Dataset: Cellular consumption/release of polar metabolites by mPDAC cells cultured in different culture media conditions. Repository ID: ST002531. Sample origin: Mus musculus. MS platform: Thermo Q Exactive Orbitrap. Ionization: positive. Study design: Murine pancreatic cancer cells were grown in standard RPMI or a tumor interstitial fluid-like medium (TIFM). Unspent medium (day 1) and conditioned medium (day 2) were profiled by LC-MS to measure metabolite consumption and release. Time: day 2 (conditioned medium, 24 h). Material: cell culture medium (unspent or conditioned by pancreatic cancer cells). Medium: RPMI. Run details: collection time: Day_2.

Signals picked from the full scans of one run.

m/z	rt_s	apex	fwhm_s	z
424.364	328	8.1e4	28	-
140.119	328	7.7e4	24	-
213.160	328	7.4e4	56	-
384.585	328	6.5e4	31	-
798.692	328	6.2e4	13	-
753.793	328	6.1e4	25	-
217.119	328	6.0e4	48	-
211.764	328	5.7e4	30	-
97.533	328	5.5e4	11	-
360.175	328	5.5e4	7	-
301.948	328	5.5e4	22	-
158.611	328	4.7e4	37	-
128.108	329	5.2e5	14	-
167.084	329	4.6e5	14	-
118.065	329	3.0e5	17	-
103.054	329	2.6e5	14	-
137.083	329	1.8e5	17	-
244.064	329	1.8e5	17	-
166.060	329	1.4e5	14	-
247.141	329	1.2e5	11	-
171.077	329	1.0e5	20	-
170.129	329	8.5e4	47	-
103.087	329	7.5e4	31	-
102.128	329	7.0e4	34	-
828.732	329	6.6e4	11	-
350.413	329	6.3e4	22	-
232.648	329	6.0e4	29	-
753.798	329	5.8e4	14	-
241.146	329	5.6e4	11	-
109.809	329	5.6e4	28	-
154.086	329	5.2e4	6	-
75.100	329	4.8e4	11	-
77.039	330	1.4e5	14	-
159.540	330	1.3e5	7	-
638.156	330	1.0e5	19	-
135.076	330	9.1e4	16	-
441.389	330	8.1e4	23	-
263.136	330	7.8e4	16	-
354.190	330	7.6e4	11	-
204.107	330	7.1e4	14	-
